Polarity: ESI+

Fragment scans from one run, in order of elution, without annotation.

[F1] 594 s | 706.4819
(153.0574,8);
(165.1238,13);
(174.0741,16);
(180.0289,9);
(184.9904,8);
(189.0524,8);
(192.1408,11);
(224.0952,9);
(291.1909,16);
(299.1892,9);
(405.4188,9);
(407.3633,10);
(565.1707,9);
(612.7509,11);
(625.0728,12);
(674.4608,11);
(685.4450,11);
(703.0057,9);
(703.2269,10);
(703.4535,14);
(704.5381,9);
(706.4756,100)

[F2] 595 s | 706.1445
(131.0668,41);
(175.1116,35);
(198.0812,33);
(203.0582,65);
(239.0875,32);
(243.1626,42);
(251.1543,35);
(356.1925,36);
(370.1501,35);
(512.4600,37);
(621.4152,77);
(635.6080,47);
(660.9764,37);
(687.4929,37);
(699.4891,47);
(702.4925,65);
(703.4009,51);
(703.5002,36);
(703.8216,50);
(703.9618,35);
(704.0024,100);
(704.4852,54)

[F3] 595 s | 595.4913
(182.0797,6);
(192.1509,5);
(200.0341,6);
(201.0622,4);
(211.1461,5);
(214.1137,10);
(238.1140,7);
(239.1103,5);
(266.1182,6);
(278.8486,5);
(278.9789,6);
(281.0521,6);
(289.0762,5);
(310.3053,4);
(362.0530,4);
(379.1280,6);
(480.1209,4);
(564.0236,5);
(568.4689,5);
(578.3673,5);
(593.4379,5);
(595.4901,100)

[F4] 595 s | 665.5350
(123.0932,7);
(214.1205,5);
(259.0547,5);
(284.8141,7);
(311.2901,7);
(338.2085,5);
(500.9845,5);
(510.9784,7);
(511.3166,5);
(552.3367,8);
(562.3575,8);
(623.4221,5);
(625.2421,5);
(627.5535,7);
(645.6608,5);
(661.9536,6);
(662.1069,5);
(662.4350,9);
(662.9563,9);
(663.1177,5);
(663.4534,24);
(665.5338,100)

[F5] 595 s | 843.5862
(108.0854,18);
(207.0048,9);
(215.1232,8);
(291.0864,8);
(291.2187,8);
(309.2730,11);
(526.3458,8);
(613.4481,14);
(713.5923,9);
(763.5055,8);
(774.5717,8);
(801.7612,9);
(839.5125,10);
(839.5602,32);
(839.8490,12);
(840.0695,42);
(840.3351,26);
(840.5953,35);
(841.1051,26);
(841.5684,45);
(841.8931,18);
(843.5911,100)

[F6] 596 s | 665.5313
(81.0311,4);
(82.9424,4);
(101.0595,5);
(106.0852,4);
(118.0942,4);
(169.0489,4);
(203.0620,4);
(227.1199,4);
(237.2320,4);
(262.1936,5);
(275.1569,4);
(327.0746,5);
(437.3398,4);
(495.2685,7);
(495.3483,4);
(551.3210,4);
(618.0980,4);
(661.9796,7);
(662.9599,5);
(663.4608,11);
(663.6316,5);
(665.5334,100)

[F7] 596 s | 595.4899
(145.0079,7);
(193.1134,8);
(199.9762,7);
(214.1266,8);
(223.0659,6);
(226.9022,5);
(228.9009,5);
(235.1331,8);
(259.0286,5);
(278.0009,6);
(292.9855,5);
(298.2633,5);
(310.3247,10);
(313.3094,8);
(369.1797,6);
(428.9913,6);
(574.9277,6);
(592.3601,7);
(593.2968,8);
(593.4838,5);
(593.6275,5);
(595.4926,100)

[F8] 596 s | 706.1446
(99.0755,13);
(117.0924,16);
(157.1014,26);
(192.1381,12);
(225.1160,17);
(233.1728,13);
(247.1187,10);
(247.8206,13);
(305.9254,15);
(347.2010,12);
(369.1903,11);
(387.2220,10);
(418.7939,13);
(559.3351,10);
(576.4008,12);
(598.8930,11);
(688.1337,13);
(697.1664,11);
(699.4890,10);
(702.2719,13);
(704.5051,13);
(706.1453,100)

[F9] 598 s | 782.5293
(81.0413,9);
(242.1308,9);
(244.1582,9);
(283.2773,9);
(376.8101,9);
(379.9031,12);
(577.2958,8);
(609.9724,9);
(613.2967,8);
(674.4270,9);
(725.4974,8);
(765.4984,12);
(768.0421,10);
(778.5428,15);
(779.0981,11);
(779.4963,9);
(779.5496,8);
(779.8279,9);
(779.9128,8);
(780.5065,9);
(780.5445,9);
(782.5272,100)

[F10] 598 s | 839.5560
(155.1017,10);
(219.1711,10);
(224.1659,10);
(309.2824,40);
(497.3299,10);
(518.0732,12);
(604.5181,9);
(612.9224,11);
(622.9874,11);
(688.4608,10);
(729.3787,10);
(751.5221,11);
(760.4312,11);
(761.0399,10);
(768.2665,9);
(794.2565,15);
(798.7871,12);
(836.0942,10);
(837.0649,14);
(837.5864,28);
(837.6499,22);
(839.5662,100)

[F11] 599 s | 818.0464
(99.0850,9);
(133.0863,11);
(160.0529,9);
(215.1466,11);
(309.2815,16);
(351.2249,10);
(353.2233,10);
(354.1392,10);
(389.1779,10);
(512.6705,12);
(537.0277,11);
(554.3680,11);
(571.7092,12);
(653.3555,10);
(666.4305,9);
(704.4731,10);
(737.5081,11);
(738.4870,12);
(776.4856,10);
(780.0081,19);
(815.2253,10);
(818.0439,100)

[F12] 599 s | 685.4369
(119.9576,6);
(122.0728,5);
(137.1065,7);
(194.0048,5);
(233.1645,7);
(259.0237,5);
(271.0994,5);
(291.2127,6);
(328.0832,6);
(347.0349,7);
(366.2711,5);
(391.2352,5);
(484.7839,6);
(591.3734,5);
(612.4097,6);
(619.4656,7);
(670.8175,6);
(681.4863,8);
(681.7329,5);
(682.9849,7);
(683.4921,15);
(685.4376,100)

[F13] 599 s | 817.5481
(89.0616,8);
(153.1261,8);
(181.0829,12);
(283.2674,9);
(293.1361,8);
(309.2806,19);
(364.2419,8);
(389.2520,9);
(468.7966,9);
(546.2799,8);
(571.4392,9);
(653.6103,8);
(729.0023,8);
(735.4874,9);
(761.5166,8);
(781.7007,8);
(800.8689,8);
(813.3923,8);
(814.6348,11);
(815.0653,17);
(815.1244,8);
(817.5427,100)

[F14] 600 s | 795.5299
(219.0924,14);
(249.0851,15);
(283.2619,10);
(309.2803,16);
(349.8414,14);
(383.2154,13);
(493.3301,12);
(503.3250,13);
(600.4423,11);
(625.1069,10);
(662.4836,11);
(676.4821,13);
(716.4866,10);
(739.0050,11);
(742.6721,17);
(768.0207,11);
(792.5327,12);
(792.5952,18);
(793.0425,25);
(793.1107,11);
(793.5153,24);
(795.5365,100)

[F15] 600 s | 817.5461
(101.0646,10);
(139.0686,17);
(158.1311,10);
(181.1230,12);
(186.1228,10);
(293.1769,10);
(309.2805,13);
(310.2039,11);
(310.2883,11);
(315.0222,10);
(542.9551,10);
(554.3581,11);
(597.0609,12);
(648.0768,11);
(727.6643,12);
(783.5030,10);
(813.5323,10);
(815.0521,11);
(815.5724,28);
(815.8453,11);
(816.0438,13);
(817.5432,100)

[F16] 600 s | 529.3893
(139.0301,9);
(144.9748,11);
(173.0761,7);
(175.0570,8);
(217.1033,9);
(237.1106,12);
(243.1144,10);
(265.1101,8);
(287.0513,12);
(305.1541,8);
(332.2139,10);
(337.0968,10);
(337.1312,7);
(346.9597,7);
(375.3415,9);
(395.1808,8);
(413.1006,8);
(527.2274,16);
(527.3589,8);
(527.3994,7);
(527.5576,7);
(529.3872,100)

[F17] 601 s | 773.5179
(178.1135,6);
(192.1417,8);
(309.2993,7);
(339.2061,6);
(345.2312,6);
(373.1401,9);
(409.2627,7);
(428.3556,7);
(542.0970,6);
(567.1006,7);
(572.0746,6);
(602.4354,6);
(706.8354,7);
(738.5066,10);
(769.1771,6);
(769.5511,7);
(770.5453,9);
(770.6241,9);
(770.8573,11);
(771.5205,7);
(771.5715,11);
(773.5159,100)

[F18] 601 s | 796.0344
(163.0706,7);
(175.1289,6);
(283.2752,6);
(284.1898,7);
(309.2868,9);
(319.1983,9);
(372.2440,6);
(505.9414,6);
(541.0025,7);
(543.3157,8);
(609.6006,8);
(641.4183,7);
(649.4134,7);
(710.9126,6);
(792.5432,9);
(792.8561,6);
(793.0228,7);
(793.3484,7);
(793.5565,8);
(793.6380,7);
(794.5165,11);
(796.0367,100)

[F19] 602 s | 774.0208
(107.9659,7);
(110.0776,8);
(111.0706,10);
(123.0329,9);
(133.9694,7);
(175.1324,11);
(228.0338,7);
(247.9290,8);
(367.2875,10);
(526.4417,8);
(554.3759,8);
(556.3658,7);
(708.4325,8);
(738.9968,10);
(749.7342,8);
(770.5305,16);
(770.6017,8);
(770.6706,9);
(772.0070,15);
(772.0608,8);
(772.4801,8);
(774.0291,100)

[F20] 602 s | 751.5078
(87.0567,24);
(117.0929,13);
(182.9456,16);
(188.1368,15);
(219.1779,15);
(260.1874,16);
(309.2772,18);
(310.2783,29);
(678.1060,18);
(686.7941,14);
(697.5334,15);
(717.4967,14);
(723.2826,14);
(725.1653,17);
(728.4024,14);
(748.2036,19);
(748.2577,13);
(748.5315,14);
(749.0234,18);
(749.5175,26);
(749.5755,24);
(751.5142,100)

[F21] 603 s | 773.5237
(87.0860,9);
(217.0860,9);
(264.1777,9);
(305.8634,9);
(309.2745,13);
(329.1464,11);
(389.2076,9);
(389.2822,9);
(550.6978,10);
(596.4149,10);
(601.4641,10);
(632.2874,9);
(645.3985,9);
(663.4543,9);
(678.1174,10);
(707.0774,12);
(769.3496,9);
(770.5323,21);
(770.6560,9);
(771.5352,12);
(771.7829,11);
(773.5231,100)

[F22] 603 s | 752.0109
(99.0750,9);
(189.1654,9);
(233.1816,9);
(261.1397,12);
(309.2766,22);
(398.2029,9);
(405.1934,9);
(445.0369,11);
(597.9785,9);
(613.3964,11);
(669.4834,9);
(685.4238,12);
(706.4847,9);
(748.4920,9);
(748.5351,26);
(748.7741,9);
(749.5076,27);
(749.5458,19);
(750.0591,13);
(750.1711,14);
(750.5032,9);
(752.0115,100)

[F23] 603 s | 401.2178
(150.9634,7);
(181.0661,5);
(192.1304,4);
(214.1208,27);
(222.0194,6);
(223.0893,4);
(247.0214,6);
(278.0754,6);
(344.0223,7);
(352.6743,14);
(353.1744,19);
(353.6761,4);
(359.9948,9);
(361.7503,7);
(367.9952,4);
(371.0027,4);
(378.0056,10);
(378.7036,5);
(382.4004,4);
(383.2785,6);
(389.7094,6);
(399.3079,100)

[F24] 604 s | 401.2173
(115.9626,7);
(117.9600,9);
(208.0436,9);
(214.1185,40);
(244.9392,8);
(253.0932,10);
(264.0308,6);
(271.1101,7);
(278.0782,10);
(279.0941,8);
(326.1614,7);
(345.6693,6);
(352.6806,41);
(353.1830,21);
(353.6767,23);
(354.6800,11);
(357.2412,7);
(367.9951,8);
(377.9937,10);
(389.7134,10);
(390.7184,9);
(399.3080,100)

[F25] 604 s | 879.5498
(217.1036,100);
(218.1057,8);
(233.1665,2);
(550.4201,2);
(685.4353,26);
(686.3871,2);
(686.4379,17);
(687.4506,3);
(688.4617,2);
(707.4839,3);
(719.4894,2);
(795.5412,3);
(796.5499,7);
(802.0450,2);
(822.2294,2);
(822.5771,3);
(822.8995,2);
(867.7703,3);
(877.6005,2)

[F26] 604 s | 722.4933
(327.0809,2);
(383.1400,4);
(439.2017,6);
(440.2117,2);
(495.2666,10);
(496.2668,2);
(551.3272,9);
(607.3954,6);
(608.3930,3);
(663.4557,15);
(664.4598,5);
(685.4353,100);
(686.4387,31);
(687.4473,2);
(719.5162,3);
(720.0092,3)

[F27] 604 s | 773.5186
(110.0710,16);
(111.0656,6);
(257.9628,9);
(336.7223,8);
(495.3349,6);
(503.8578,7);
(551.3382,8);
(574.4639,6);
(602.4712,6);
(697.9896,6);
(729.0009,9);
(747.0275,7);
(757.5148,6);
(769.2619,8);
(769.7791,7);
(769.9014,7);
(770.3978,7);
(770.5408,17);
(771.0149,6);
(771.6147,9);
(771.8851,7);
(773.5212,100)

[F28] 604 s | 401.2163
(74.9365,4);
(115.9632,8);
(120.9430,5);
(125.0681,4);
(173.0834,5);
(191.1395,4);
(200.9839,3);
(206.1126,4);
(214.1195,16);
(231.0662,5);
(278.0773,5);
(279.0863,4);
(344.6580,6);
(345.1694,4);
(352.6812,25);
(353.1793,14);
(353.6853,29);
(354.1710,10);
(361.6838,4);
(373.1894,4);
(389.2157,6);
(399.3060,100)

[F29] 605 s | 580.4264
(190.9018,6);
(217.0152,4);
(218.1098,4);
(235.0902,6);
(245.0932,4);
(252.0118,5);
(278.1438,5);
(286.0768,4);
(299.1214,6);
(343.3398,7);
(344.7619,5);
(353.0195,5);
(355.0877,6);
(535.0072,7);
(539.2999,5);
(548.4109,4);
(577.3807,13);
(577.4794,7);
(578.2410,5);
(578.4933,4);
(578.5983,5);
(580.4197,100)

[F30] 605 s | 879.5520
(217.1031,100);
(218.1085,12);
(219.1090,2);
(550.3815,2);
(685.4328,14);
(686.4327,7);
(687.4451,3);
(729.5080,2);
(795.5380,3);
(796.5312,3);
(823.2229,3);
(877.6014,2)

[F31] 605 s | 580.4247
(119.0525,3);
(151.0159,2);
(192.1389,3);
(193.1333,4);
(195.0930,3);
(209.0380,3);
(209.1230,2);
(213.1075,2);
(228.0675,2);
(282.2527,2);
(328.2576,3);
(331.2010,3);
(357.2823,4);
(440.0272,3);
(474.3355,2);
(535.1125,3);
(536.0255,2);
(540.1106,3);
(572.7065,2);
(577.4777,7);
(578.4681,3);
(580.4249,100)

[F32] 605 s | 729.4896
(685.4360,100);
(686.4380,49);
(687.4411,15);
(725.8233,3);
(729.4934,11)

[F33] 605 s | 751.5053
(87.0522,8);
(151.1079,5);
(214.1197,5);
(264.1988,5);
(273.1409,6);
(278.9362,6);
(309.2814,13);
(366.1147,5);
(389.1619,5);
(496.2815,6);
(542.0555,5);
(583.3932,4);
(685.4337,6);
(747.5008,9);
(747.6094,5);
(747.7232,5);
(748.5019,15);
(748.9906,4);
(749.6089,7);
(749.7064,19);
(749.7811,10);
(751.5056,100)

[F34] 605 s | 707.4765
(123.0092,9);
(123.0387,9);
(188.1396,10);
(267.1799,7);
(270.2145,7);
(309.2757,19);
(313.1772,8);
(344.8977,10);
(355.2842,7);
(390.2770,9);
(453.2142,8);
(481.1502,7);
(503.3236,10);
(539.8802,7);
(551.3470,8);
(605.7636,8);
(663.4700,15);
(688.7126,7);
(704.4952,16);
(704.9968,21);
(705.5416,15);
(707.4792,100)

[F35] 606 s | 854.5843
(119.0497,6);
(173.0524,7);
(192.1376,100);
(193.1439,17);
(195.1097,5);
(215.1458,6);
(261.1294,5);
(505.3148,5);
(579.3934,4);
(584.3931,4);
(663.4666,5);
(679.4363,4);
(685.4431,5);
(729.9818,6);
(773.5103,10);
(773.5598,6);
(774.5178,10);
(840.5795,5);
(851.0963,4);
(851.5852,7);
(852.0717,9);
(852.1377,8)

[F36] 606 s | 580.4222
(80.9473,2);
(155.1006,2);
(171.1001,2);
(233.1737,2);
(255.1600,2);
(281.0455,2);
(283.1234,2);
(339.1426,2);
(351.1697,2);
(351.2165,2);
(389.2079,2);
(390.3345,2);
(413.0962,2);
(415.2094,3);
(425.1804,2);
(494.1404,2);
(550.3423,2);
(552.5654,2);
(577.4798,13);
(577.9257,2);
(578.4900,6);
(580.4226,100)

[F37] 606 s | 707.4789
(81.0314,11);
(101.0704,6);
(309.2765,12);
(327.1896,7);
(371.1685,6);
(380.2520,9);
(397.4024,6);
(409.2651,14);
(409.7799,6);
(439.2069,13);
(445.2585,7);
(497.3249,9);
(526.3376,6);
(553.3550,7);
(667.1993,6);
(668.0233,6);
(692.8954,6);
(701.9893,6);
(704.4998,47);
(705.0138,24);
(705.5004,17);
(707.4832,100)

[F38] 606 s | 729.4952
(172.1111,2);
(215.0337,2);
(343.8804,2);
(685.3755,4);
(685.4385,100);
(686.2051,3);
(686.4372,58);
(687.4393,17);
(688.4414,4);
(704.0787,3);
(725.4883,3);
(725.8398,4);
(726.1545,2);
(726.4365,3);
(726.4854,3);
(727.0291,8);
(727.1716,3);
(729.4901,27)

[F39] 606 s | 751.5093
(139.0736,6);
(187.1353,5);
(219.1316,6);
(224.1657,6);
(253.0180,7);
(261.1378,5);
(309.0346,7);
(309.2779,7);
(529.0689,6);
(563.3858,6);
(620.3931,6);
(637.2828,6);
(672.6849,7);
(685.4444,5);
(748.0062,5);
(748.4850,6);
(748.5455,20);
(749.0314,9);
(749.5057,15);
(749.5714,6);
(749.8367,7);
(751.5073,100)

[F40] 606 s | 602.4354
(115.9724,6);
(123.0342,5);
(139.1184,9);
(191.0827,7);
(222.1146,6);
(228.8837,7);
(242.0977,6);
(251.1300,6);
(298.2525,12);
(396.4129,12);
(413.3495,6);
(419.0580,6);
(535.5454,8);
(561.0172,7);
(561.2828,6);
(595.5943,7);
(599.3081,7);
(599.4123,6);
(599.4436,8);
(600.3955,6);
(600.4626,9);
(602.4340,100)

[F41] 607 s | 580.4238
(175.1256,2);
(247.1376,2);
(268.9663,2);
(282.2657,2);
(299.2395,2);
(325.1555,2);
(325.2070,1);
(390.2920,2);
(517.4587,2);
(522.2226,2);
(534.4508,2);
(537.3008,2);
(542.9951,2);
(547.2117,2);
(552.3746,2);
(567.8756,2);
(569.5214,2);
(574.9023,2);
(577.3722,3);
(577.4827,14);
(578.4817,5);
(580.4228,100)

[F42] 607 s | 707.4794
(214.1252,11);
(221.0917,11);
(248.1661,8);
(273.1836,13);
(309.2752,9);
(344.8984,15);
(352.0776,7);
(353.8773,9);
(392.2404,9);
(494.9583,7);
(496.3276,12);
(668.2278,9);
(672.3288,8);
(702.1292,9);
(703.9844,16);
(704.5009,18);
(704.9987,11);
(705.1611,8);
(705.3145,10);
(705.5137,19);
(707.4850,100)

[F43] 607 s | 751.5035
(81.0703,8);
(241.2605,7);
(309.2867,11);
(315.9077,6);
(331.2187,8);
(369.2238,7);
(396.1165,8);
(401.1226,6);
(599.0403,7);
(663.4595,7);
(695.0538,6);
(719.9888,8);
(732.4917,10);
(741.0198,7);
(747.7368,11);
(747.9896,8);
(748.9250,6);
(749.0258,27);
(749.5278,13);
(749.5946,11);
(749.8445,7);
(751.5111,100)

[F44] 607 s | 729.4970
(141.1828,3);
(214.1182,4);
(358.2675,3);
(523.4805,3);
(531.2814,3);
(655.4388,3);
(673.0248,3);
(685.3155,4);
(685.4365,100);
(686.4431,46);
(686.5162,3);
(687.4388,11);
(688.4469,3);
(707.1398,3);
(719.0276,5);
(725.8268,17);
(726.1658,6);
(726.5146,8);
(727.0244,10);
(727.5242,5);
(727.8018,3);
(729.4956,35)

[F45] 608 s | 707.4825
(157.0978,6);
(158.9823,8);
(207.1436,6);
(237.1022,7);
(255.2589,7);
(265.1214,7);
(283.2599,8);
(309.2758,13);
(341.1635,7);
(341.3147,7);
(455.3376,7);
(462.8033,7);
(676.5063,7);
(685.3881,7);
(701.4888,7);
(701.7499,7);
(703.9934,10);
(704.1532,7);
(704.4841,23);
(705.0126,12);
(705.4849,10);
(707.4847,100)

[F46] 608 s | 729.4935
(99.1155,4);
(159.1321,5);
(309.2752,10);
(310.2774,6);
(619.4220,4);
(679.6004,6);
(685.4332,100);
(686.4352,58);
(687.4409,13);
(706.4720,5);
(713.9833,5);
(725.4911,4);
(725.5927,4);
(725.8292,15);
(725.9799,7);
(726.1601,23);
(726.5204,24);
(727.0223,8);
(727.2504,4);
(727.3921,9);
(727.5010,6);
(729.4927,65)

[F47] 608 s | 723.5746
(201.1439,6);
(203.0304,6);
(215.1476,6);
(332.2141,7);
(395.7558,9);
(439.2010,12);
(440.2010,6);
(495.2607,7);
(501.2084,6);
(525.3571,6);
(663.4595,6);
(664.4365,8);
(685.4376,100);
(686.3922,12);
(686.4374,39);
(711.2198,6);
(719.5363,6);
(720.0081,7);
(720.4977,7);
(720.9907,13);
(721.4489,10);
(723.5764,30)

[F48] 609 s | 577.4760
(121.0976,15);
(137.0550,16);
(239.0285,14);
(270.2180,21);
(291.1241,13);
(315.1400,17);
(331.1856,15);
(344.3474,16);
(351.1466,14);
(358.2299,15);
(364.3312,15);
(371.2820,22);
(388.3145,16);
(421.0045,14);
(443.3328,15);
(491.2833,14);
(496.3455,14);
(512.4503,15);
(536.9676,13);
(541.4531,14);
(555.5652,13);
(575.3990,100)

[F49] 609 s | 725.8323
(133.0833,5);
(146.9902,7);
(295.1538,8);
(309.2819,8);
(327.0786,6);
(364.2402,6);
(530.9480,5);
(563.3942,7);
(607.4011,5);
(663.4048,6);
(667.4744,9);
(672.4060,6);
(685.4371,100);
(685.5127,6);
(686.4396,73);
(687.4237,12);
(694.9602,6);
(697.1874,5);
(709.6113,7);
(718.4697,6);
(723.5724,23);
(725.8250,35)

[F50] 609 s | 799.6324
(82.9448,6);
(168.1407,10);
(192.9669,6);
(206.1449,7);
(359.0740,6);
(372.2362,10);
(494.3971,8);
(580.9721,8);
(628.9315,7);
(654.1218,7);
(716.4872,7);
(716.9777,7);
(730.0803,7);
(746.8239,8);
(754.2393,9);
(794.1826,8);
(795.5416,14);
(796.0326,17);
(796.5602,10);
(797.5722,12);
(798.0652,9);
(799.6233,100)

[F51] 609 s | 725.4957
(185.1147,9);
(217.0991,9);
(225.0756,8);
(247.1623,17);
(285.8517,7);
(316.2079,7);
(336.9463,7);
(373.7325,8);
(425.2657,7);
(523.6765,7);
(549.8710,7);
(663.4628,15);
(685.4409,100);
(686.4412,37);
(687.4425,15);
(694.9972,7);
(706.4769,10);
(706.8078,7);
(723.5101,27);
(723.5971,11);
(723.8491,10);
(725.4927,79)

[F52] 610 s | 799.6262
(123.0406,9);
(184.8882,9);
(208.0459,7);
(214.1395,8);
(230.0248,8);
(309.2767,9);
(404.2000,8);
(468.1028,7);
(563.2900,7);
(574.3707,9);
(663.4647,10);
(718.9672,8);
(729.4917,7);
(754.0011,15);
(767.2964,11);
(773.5162,11);
(795.5425,7);
(795.6403,9);
(796.0392,12);
(797.0244,10);
(797.5640,10);
(799.6248,100)

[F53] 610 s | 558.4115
(99.0439,11);
(109.0632,8);
(132.9870,7);
(135.1089,7);
(192.1393,10);
(204.0506,8);
(223.0870,7);
(251.0957,7);
(268.2419,8);
(280.1202,7);
(293.2014,8);
(313.0266,8);
(355.9758,7);
(363.1663,7);
(367.2039,10);
(369.1784,7);
(370.2026,7);
(473.4192,7);
(555.3200,10);
(555.5958,7);
(556.3148,7);
(558.4089,100)

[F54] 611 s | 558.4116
(160.9818,6);
(179.0716,7);
(211.9766,11);
(223.0550,4);
(223.0853,9);
(227.0900,5);
(247.1258,8);
(287.1104,4);
(309.1957,7);
(365.1497,6);
(365.1848,6);
(365.9630,5);
(366.1977,5);
(367.1736,5);
(407.2057,5);
(416.9099,7);
(498.1934,6);
(501.0149,5);
(513.0761,5);
(555.3105,6);
(556.2515,5);
(558.4082,100)

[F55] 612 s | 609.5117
(81.0298,5);
(82.9437,5);
(132.9858,9);
(137.1031,5);
(235.1302,5);
(254.9814,6);
(268.0653,6);
(282.2498,6);
(300.0511,5);
(365.1570,5);
(371.0963,8);
(381.0029,7);
(397.4113,5);
(409.1865,7);
(451.2211,5);
(554.2896,6);
(606.4047,11);
(606.5149,6);
(607.3904,10);
(607.5422,5);
(607.9279,9);
(609.5068,100)

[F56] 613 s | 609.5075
(135.0009,6);
(180.9921,5);
(192.1395,6);
(283.1148,11);
(316.8654,5);
(325.0780,5);
(329.2363,5);
(344.1761,5);
(365.2102,5);
(369.1465,7);
(389.2434,5);
(415.4489,5);
(417.2531,5);
(437.2394,6);
(541.3168,9);
(542.4597,8);
(560.0312,8);
(580.4185,5);
(590.5521,8);
(606.4388,9);
(607.4088,7);
(609.5043,100)

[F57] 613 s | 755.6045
(81.0308,6);
(215.0686,6);
(221.1145,6);
(270.2148,7);
(309.1288,5);
(317.1568,6);
(573.6807,5);
(670.9591,5);
(673.9968,5);
(694.7799,7);
(751.6360,26);
(751.7115,6);
(751.9915,6);
(752.0282,9);
(752.5182,21);
(752.6428,29);
(752.9929,7);
(753.1692,5);
(753.7788,6);
(753.8381,10);
(754.0195,11);
(755.6017,100)

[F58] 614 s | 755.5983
(135.0004,8);
(139.0345,9);
(175.1309,7);
(192.1419,8);
(216.0532,7);
(223.1244,7);
(433.3302,8);
(523.2307,7);
(590.4766,8);
(689.0641,7);
(690.1361,9);
(704.4910,7);
(751.5094,12);
(751.6381,52);
(752.0068,17);
(752.5237,14);
(752.6534,62);
(753.0007,9);
(753.2698,10);
(753.6579,25);
(754.0320,12);
(755.6038,100)

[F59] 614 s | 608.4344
(135.0069,11);
(186.1281,12);
(215.1467,12);
(249.0361,14);
(256.9946,13);
(265.2567,17);
(275.9651,13);
(286.9296,13);
(294.9440,20);
(304.0302,11);
(382.9274,15);
(387.2802,13);
(413.5045,16);
(420.3250,14);
(532.9148,14);
(571.0323,13);
(572.9902,19);
(580.4302,13);
(593.4913,12);
(605.4183,27);
(606.4214,12);
(608.4390,100)

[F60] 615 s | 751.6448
(100.1193,6);
(251.0766,6);
(255.2299,12);
(265.1105,6);
(283.2623,8);
(346.1773,6);
(366.9174,6);
(377.2415,10);
(393.2223,7);
(419.2265,6);
(481.3808,7);
(583.8877,8);
(608.4092,9);
(650.4071,6);
(708.0819,6);
(725.8295,14);
(727.6440,10);
(748.5249,15);
(749.0300,24);
(749.4971,8);
(749.5361,7);
(751.6407,100)

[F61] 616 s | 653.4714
(189.0558,10);
(197.0796,9);
(215.1494,13);
(241.2494,11);
(261.1318,14);
(295.1220,11);
(305.1575,10);
(311.1673,10);
(357.3330,9);
(388.1330,10);
(429.2933,9);
(486.9786,10);
(495.3768,10);
(558.3986,9);
(624.4550,12);
(645.5879,14);
(650.2423,10);
(650.4565,32);
(650.9373,11);
(651.4883,85);
(651.5437,18);
(653.4721,100)

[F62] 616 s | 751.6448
(145.0890,7);
(167.0749,6);
(229.1514,6);
(258.9842,9);
(269.0329,9);
(273.1825,7);
(277.2094,8);
(279.0829,6);
(371.3072,8);
(418.9585,7);
(719.5673,7);
(720.1780,6);
(725.5002,7);
(727.0248,10);
(735.2067,9);
(748.4969,8);
(748.5331,22);
(749.0114,17);
(749.5302,15);
(749.8518,9);
(750.0225,15);
(751.6439,100)

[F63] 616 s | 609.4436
(81.0314,7);
(85.1010,6);
(113.1340,5);
(161.0202,6);
(177.0983,5);
(181.0080,4);
(223.0822,6);
(245.0794,6);
(248.8802,6);
(253.1141,5);
(271.1433,5);
(272.0831,5);
(384.1557,7);
(439.2477,4);
(481.2256,7);
(541.2169,5);
(562.8068,5);
(570.9925,6);
(590.9771,6);
(595.4335,7);
(606.4473,14);
(609.4458,100)
